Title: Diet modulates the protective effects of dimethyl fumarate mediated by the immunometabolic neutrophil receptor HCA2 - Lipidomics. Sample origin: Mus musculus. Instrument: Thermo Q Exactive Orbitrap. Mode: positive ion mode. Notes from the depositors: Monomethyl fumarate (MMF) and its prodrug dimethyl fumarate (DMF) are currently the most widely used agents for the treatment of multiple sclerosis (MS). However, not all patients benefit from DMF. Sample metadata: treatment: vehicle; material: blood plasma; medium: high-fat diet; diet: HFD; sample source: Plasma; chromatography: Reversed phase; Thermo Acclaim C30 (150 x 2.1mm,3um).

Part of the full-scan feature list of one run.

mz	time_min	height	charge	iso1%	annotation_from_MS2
601.5177	19.63	2.2e7	1	44
1726.4087	19.63	1.6e7	1	118
920.7687	19.67	1.7e9	1	64	TG 56:8, C59H98O6 [M+NH4]+
970.7836	19.67	6.9e8	1	68
925.7229	19.67	1.8e8	1	64
792.7058	19.67	1.2e8	1	57
975.7384	19.67	7.2e7	1	68
797.6610	19.67	2.2e7	1	57
519.4395	19.67	2.2e7	1	38
1828.4540	19.67	1.8e7	1	124
521.4554	19.67	1.7e7	1	44	C33H62O5 [M+H-H2O]+
1879.4759	19.67	1.4e7	1	64
1823.5014	19.67	1.2e7	1	143
844.7376	19.76	3.8e8	1	59	TG 50:4, C53H94O6 [M+NH4]+
849.6925	19.76	6.1e7	1	54
573.4864	19.76	4.1e7	1	40
547.4709	19.76	2.3e7	1	37
1779.4443	19.76	2.0e7	-	-
1702.4076	19.76	1.2e7	1	126
870.7536	19.80	7.5e8	1	62
875.7081	19.80	1.2e8	1	61
1728.4228	19.80	1.8e7	1	115
853.7271	19.80	1.5e7	1	64
1749.4873	19.85	1.9e7	1	107
896.7696	19.89	2.7e9	1	63	TG 54:6, C57H98O6 [M+NH4]+
901.7234	19.89	2.3e8	1	66
599.5022	19.89	1.8e8	1	42
996.7996	19.89	6.7e7	1	79	C65H106NO6+
879.7432	19.89	5.9e7	1	61
1780.4573	19.89	5.3e7	1	119
1775.5027	19.89	4.2e7	1	134
908.7672	19.89	1.6e7	1	70	TG 55:7, C58H98O6 [M+NH4]+
882.7530	19.89	1.4e7	1	50
946.7844	19.99	1.5e9	1	68
951.7386	19.99	1.4e8	1	67
1830.4724	19.99	2.3e7	1	127
1825.5184	19.99	1.7e7	1	132
625.5180	20.03	3.3e7	1	43	C41H69O4+
597.4866	20.03	1.5e7	1	42
1804.4550	20.03	1.4e7	1	123
998.8149	20.07	1.2e8	1	72
858.7536	20.07	5.2e7	1	68	TG 51:4, C54H96O6 [M+NH4]+
1003.7696	20.07	1.4e7	1	83
884.7694	20.12	3.8e7	1	67
1832.4878	20.16	2.9e7	1	136
922.7851	20.20	3.0e9	1	67
972.8002	20.20	4.6e8	1	70	TG 60:10, C63H102O6 [M+NH4]+
927.7390	20.20	1.9e8	1	63	C59H100NaO6+
794.7225	20.20	7.4e7	1	50
1801.5205	20.20	4.8e7	1	126
623.5025	20.20	4.3e7	1	45
1806.4724	20.20	4.0e7	1	133
879.7361	20.20	3.8e7	-	-
1827.5349	20.20	3.6e7	1	136
906.7607	20.20	2.7e7	1	40
977.7547	20.20	2.6e7	1	66
1775.5047	20.20	2.1e7	1	136
521.4558	20.20	1.8e7	-	-	C33H62O5 [M+H-H2O]+
896.6787	20.20	1.4e7	1	68
820.7383	20.25	2.5e8	1	55	TG 48:2, C51H94O6 [M+NH4]+
1751.5041	20.25	3.3e7	1	142
1756.4537	20.25	3.0e7	-	-
1783.4751	20.25	2.3e7	-	-
1024.8308	20.25	2.3e7	1	68
1725.4908	20.25	2.1e7	-	-
825.6937	20.25	2.0e7	1	42
1730.4374	20.25	1.5e7	1	145
846.7543	20.30	1.4e9	1	59	TG 50:3, C53H96O6 [M+NH4]+
573.4870	20.30	1.1e8	1	43
851.7090	20.30	8.8e7	1	59
549.4873	20.30	5.7e7	1	44	C35H65O4+
547.4714	20.30	3.7e7	1	35
1701.4891	20.30	3.6e7	1	117
1706.4413	20.30	3.4e7	1	100
1681.4328	20.30	2.3e7	-	-
1675.4747	20.30	2.1e7	1	129
523.4716	20.30	1.2e7	-	-	C33H63O4+
601.5184	20.34	2.6e8	1	41
954.7583	20.34	1.6e7	-	-
899.8820	20.34	1.4e7	-	-
898.7852	20.39	4.0e9	1	63
872.7706	20.39	3.9e9	1	61
948.8003	20.39	5.2e8	1	66
575.5028	20.39	2.7e8	1	40
599.5028	20.39	2.3e8	1	45
903.7398	20.39	1.5e8	1	63
877.7248	20.39	1.5e8	1	63
1753.5206	20.39	1.4e8	1	123
1727.5050	20.39	1.0e8	1	115
855.7440	20.39	8.2e7	1	70
1779.5350	20.39	7.8e7	1	107
881.7589	20.39	7.0e7	1	63
1758.4734	20.39	6.4e7	1	122
1732.4590	20.39	4.8e7	1	117
1804.5377	20.39	2.9e7	-	-
1830.5555	20.39	1.7e7	-	-
974.8135	20.43	1.3e8	1	73	TG 60:9, C63H104O6 [M+NH4]+
1784.4870	20.43	3.5e7	1	122
910.7841	20.47	2.2e7	1	64	C58H100O6 [M+NH4]+
1000.8315	20.50	9.8e7	1	72	C65H110NO6+
936.7997	20.50	1.2e7	-	-	TG 57:7, C60H102O6 [M+NH4]+
860.7704	20.54	1.2e8	1	60	TG 51:3, C54H98O6 [M+NH4]+
955.7704	20.54	4.3e7	1	64
651.5340	20.54	1.4e7	1	51
865.7262	20.54	1.2e7	1	53
924.8008	20.59	2.1e9	1	66
950.8155	20.59	5.3e8	1	65
929.7550	20.59	1.4e8	1	63	C59H102NaO6+
886.7857	20.59	8.9e7	1	61	TG 53:4, C56H100O6 [M+NH4]+
1805.5516	20.59	5.0e7	1	124
1810.5035	20.59	3.9e7	1	116
1831.5664	20.59	3.7e7	1	115
1836.5193	20.59	2.6e7	1	116
908.7777	20.59	2.2e7	1	30
928.8126	20.59	2.0e7	-	-
976.8310	20.63	1.8e8	1	69	TG 60:8, C63H106O6 [M+NH4]+
834.7533	20.63	7.6e7	1	58	TG 49:2, C52H96O6 [M+NH4]+
625.5186	20.63	4.1e7	1	49
912.7991	20.63	2.0e7	1	67	TG 55:5, C58H102O6 [M+NH4]+
1741.5192	20.63	2.0e7	1	114
1026.8470	20.63	1.7e7	-	-
829.7984	20.68	1.2e9	1	56
822.7549	20.68	1.3e8	1	61	TG 48:1, C51H96O6 [M+NH4]+
549.4875	20.68	7.1e7	1	35	C35H65O4+
523.4718	20.68	6.6e7	1	40	C33H64O5 [M+H-H2O]+
853.7250	20.68	4.8e7	1	60
1712.5674	20.68	2.5e7	1	103
1756.5407	20.68	2.2e7	-	-
1691.5021	20.68	1.9e7	1	100
1717.5142	20.68	1.7e7	1	97
1787.5029	20.68	1.2e7	-	-
848.7707	20.72	8.7e8	1	58	TG 50:2, C53H98O6 [M+NH4]+
603.5344	20.72	1.5e8	1	45
1686.5524	20.72	4.7e7	1	94
1782.5541	20.72	3.6e7	-	-
1808.5712	20.72	2.7e7	-	-
1679.5052	20.72	1.2e7	1	127
874.7869	20.77	5.5e9	1	61
900.8011	20.77	3.7e9	1	64
601.5188	20.77	5.2e8	1	41
575.5032	20.77	3.2e8	1	41
577.5190	20.77	2.6e8	1	41
1731.5381	20.77	2.3e8	1	122
1757.5530	20.77	2.2e8	1	123
879.7407	20.77	1.8e8	1	60	C55H100O6 [M+Na]+
1783.5671	20.77	8.6e7	1	108
1736.4892	20.77	7.6e7	1	117
1705.5225	20.77	6.6e7	1	119
1764.5149	20.77	5.4e7	1	44
857.7599	20.77	5.3e7	1	56
551.5032	20.77	3.6e7	1	32
1710.4744	20.77	2.4e7	1	99
875.8792	20.77	1.9e7	-	-
1762.5038	20.81	6.3e7	-	-
884.7797	20.81	2.5e7	1	30
905.7555	20.85	1.2e8	1	64
1788.5194	20.85	3.0e7	1	114
599.5029	20.85	2.3e7	-	-
1809.5810	20.85	2.0e7	1	128
627.5345	20.90	1.8e7	1	41
1814.5344	20.90	1.5e7	1	139
938.8169	20.90	1.2e7	-	-	C60H108NO6+
926.8162	20.94	8.3e8	1	63
952.8319	20.94	3.7e8	1	68	TG 58:6, C61H106O6 [M+NH4]+
888.8015	20.94	1.5e8	1	62	TG 53:3, C56H102O6 [M+NH4]+
978.8475	20.94	1.4e8	1	71	TG 60:7, C63H108O6 [M+NH4]+
931.7712	20.94	8.8e7	1	68
862.7865	20.94	7.8e7	1	60	TG 51:2, C54H100O6 [M+NH4]+
957.7875	20.94	4.4e7	1	68
836.7708	20.94	1.7e7	1	60	TG 49:1, C52H98O6 [M+NH4]+
893.7577	20.94	1.7e7	-	-
983.8027	20.94	1.4e7	1	68
714.6184	20.99	6.7e8	1	54
914.8162	20.99	4.6e7	1	69	C58H108NO6+
1004.8625	20.99	1.8e7	1	69	C65H114NO6+
1573.3858	21.04	3.4e7	1	133
1600.4053	21.04	1.6e7	1	57
1578.3404	21.04	1.5e7	1	126
876.8024	21.08	3.7e9	1	61
850.7864	21.08	6.6e8	1	61
577.5187	21.08	4.5e8	1	39	C37H69O4+
603.5343	21.08	4.3e8	1	45	C39H72O5 [M+H-H2O]+
881.7562	21.08	1.7e8	1	66	C55H102O6 [M+Na]+
1735.5688	21.08	1.1e8	-	-
1761.5840	21.08	9.8e7	-	-
1740.5226	21.08	6.8e7	-	-
1766.5369	21.08	5.7e7	1	120
1787.5981	21.08	3.7e7	-	-
1709.5530	21.08	3.7e7	-	-
1792.5524	21.08	2.3e7	1	125
902.7241	21.08	1.7e7	-	-
877.7161	21.08	1.5e7	1	33
902.9106	21.08	1.1e7	-	-
902.8167	21.13	2.4e9	1	63	TG 54:3, C57H104O6 [M+NH4]+
928.8302	21.13	4.1e8	1	62
907.7710	21.13	1.5e8	1	62
601.5187	21.13	5.7e7	1	40
605.5497	21.13	5.1e7	1	46
551.5032	21.13	4.7e7	1	46	C35H67O4+
824.7699	21.13	4.1e7	1	55
933.7828	21.13	2.9e7	1	67
855.7416	21.13	2.9e7	1	56
629.5501	21.13	2.0e7	1	43
885.7911	21.13	1.3e7	-	-	C57H105O6+
1338.1914	21.17	1.1e8	-	-
664.6027	21.17	5.5e7	1	55
955.8499	21.17	4.9e7	-	-
981.8670	21.17	2.4e7	-	-
1549.3835	21.17	1.2e7	1	115
690.6186	21.26	3.0e9	1	52	CE 20:4, C47H76O2 [M+NH4]+
369.3512	21.26	2.2e9	1	30
1363.2049	21.26	2.0e9	1	103
673.5918	21.26	1.1e8	1	51
1041.9356	21.26	5.7e7	1	86
2035.7854	21.26	5.7e7	1	145
890.8170	21.26	3.6e7	1	59	TG 53:2, C56H104O6 [M+NH4]+
864.7998	21.26	1.4e7	1	49	TG 51:1, C54H102O6 [M+NH4]+
287.2728	21.26	1.3e7	-	-	C21H35+
695.5726	21.31	3.2e8	1	50
1368.1560	21.31	5.7e7	1	111
916.8308	21.31	1.9e7	1	67
1389.2179	21.35	1.6e8	1	108
904.8325	21.39	7.5e8	1	62	TG 54:2, C57H106O6 [M+NH4]+
878.8172	21.39	4.2e8	1	63
716.6335	21.39	3.0e8	1	54	CE 22:5, C49H78O2 [M+NH4]+
930.8477	21.39	1.9e8	1	66
721.5885	21.39	9.0e7	1	55
909.7872	21.39	8.9e7	1	60
1377.2179	21.39	7.7e7	-	-
605.5501	21.39	7.3e7	1	39	C39H73O4+
704.6335	21.39	7.0e7	1	51
883.7721	21.39	5.1e7	1	61
383.3666	21.39	5.1e7	1	34	C28H47+
935.8031	21.39	2.4e7	1	69
709.5891	21.39	2.2e7	-	-
579.5346	21.39	2.1e7	1	47
631.5658	21.39	1.3e7	1	43
1339.2023	21.44	7.9e7	1	106
852.8012	21.44	4.6e7	1	55
956.8631	21.44	3.3e7	1	70
676.6107	21.44	1.6e7	-	-
1353.2150	21.44	1.3e7	1	97
698.5866	21.44	1.2e7	-	-
1289.1887	21.49	2.0e8	1	101
1937.7708	21.49	3.4e7	1	165
1315.2049	21.53	2.0e9	1	99	C90H156NO4+
666.6184	21.53	2.0e9	1	51	CE 18:2, C45H76O2 [M+NH4]+
1963.7861	21.53	1.7e8	1	146
1017.9361	21.53	1.4e8	1	79
1298.1786	21.53	3.4e7	1	96	C90H153O4+
1368.2361	21.53	2.8e7	1	56
649.5917	21.53	2.6e7	1	61
671.5726	21.58	1.7e8	1	50
1320.1563	21.58	7.9e7	1	103
1341.2145	21.58	6.8e7	1	100
693.6366	21.58	3.5e7	-	-
719.6510	21.58	1.8e7	1	30
1329.2168	21.63	8.8e7	1	102
680.6329	21.63	3.8e7	1	50
383.3665	21.63	3.7e7	1	32
1968.7306	21.63	2.2e7	1	156
862.8217	21.63	1.9e7	1	65	C55H108NO5+
888.8377	21.63	1.4e7	1	63	C57H110NO5+
906.8482	21.67	8.5e7	1	62
1304.2077	21.67	2.9e7	1	55
685.5885	21.67	1.3e7	1	51
1334.1723	21.67	1.2e7	1	105
958.8796	21.72	1.0e8	1	67	TG 58:3, C61H112O6 [M+NH4]+
932.8641	21.72	8.5e7	1	63
1344.2358	21.72	4.1e7	1	68
397.3824	21.72	3.5e7	1	30
694.6484	21.72	3.3e7	1	53
880.8326	21.72	2.2e7	1	62	TG 52:0, C55H106O6 [M+NH4]+
699.6044	21.72	1.7e7	1	45
963.8348	21.72	1.5e7	1	60	C61H112O6 [M+Na]+
937.8188	21.72	1.2e7	1	59
911.8035	21.72	1.2e7	1	60
984.8953	21.77	3.2e7	1	70	TG 60:4, C63H114O6 [M+NH4]+
1333.3198	21.81	2.1e8	1	94
1338.2723	21.81	1.9e7	1	95
1988.8664	21.81	1.7e7	1	133
1319.2365	21.86	1.0e9	1	99
369.3512	21.86	9.8e8	1	30
1326.2778	21.86	6.7e8	1	100
668.6338	21.86	3.8e8	1	51	CE 18:1, C45H78O2 [M+NH4]+
1969.8333	21.86	1.5e8	1	143
675.6772	21.86	1.5e8	1	49
1976.8853	21.86	1.3e8	-	-
1019.9519	21.86	1.1e8	1	82
1324.1884	21.86	6.7e7	1	93
673.5893	21.86	5.6e7	1	54
1331.2306	21.86	5.5e7	1	103
1325.2712	21.86	4.7e7	-	-
1302.2079	21.86	4.2e7	1	109
1026.9953	21.86	3.9e7	1	86
1309.2503	21.86	3.0e7	1	87
1981.8215	21.86	2.7e7	1	138
1974.7816	21.86	2.3e7	1	137
1300.2624	21.91	1.5e8	1	90
1943.8176	21.91	1.3e8	1	143
1950.8701	21.91	6.4e7	1	144
916.8685	21.91	1.4e7	1	61
1293.2207	21.95	5.4e8	1	99
1267.2052	21.95	1.7e8	1	100
1917.8028	21.95	1.1e8	1	143
1891.7874	21.95	5.7e7	1	142
642.6180	21.95	4.9e7	1	46
1298.1741	21.95	4.9e7	1	93
1276.1935	21.95	3.9e7	1	96
1925.8607	21.95	3.5e7	-	-
1250.1776	21.95	3.0e7	1	97
1922.7495	21.95	2.6e7	1	136
1948.7644	21.95	2.1e7	1	141
890.8532	21.95	2.0e7	1	73
1306.2218	21.95	1.2e7	-	-
960.8953	22.00	3.6e7	1	69
986.9112	22.00	2.9e7	1	71	TG 60:3, C63H116O6 [M+NH4]+
1307.2326	22.00	2.7e7	1	94
1272.1598	22.00	2.6e7	1	96
934.8796	22.00	2.0e7	1	67
1896.7376	22.00	1.6e7	1	151
874.7852	22.00	1.3e7	1	59
383.3666	22.00	1.2e7	1	31
1281.2208	22.04	1.2e7	1	93
892.8712	22.15	1.5e7	1	65
944.9020	22.15	1.2e7	1	67
619.6033	22.15	1.2e7	1	44
918.8870	22.19	1.5e7	1	66
593.5877	22.19	1.2e7	1	41
1323.2700	22.33	4.4e7	1	96
1328.2232	22.33	2.8e7	1	96
1980.8357	22.33	1.3e7	1	144
1975.8843	22.33	1.3e7	1	141
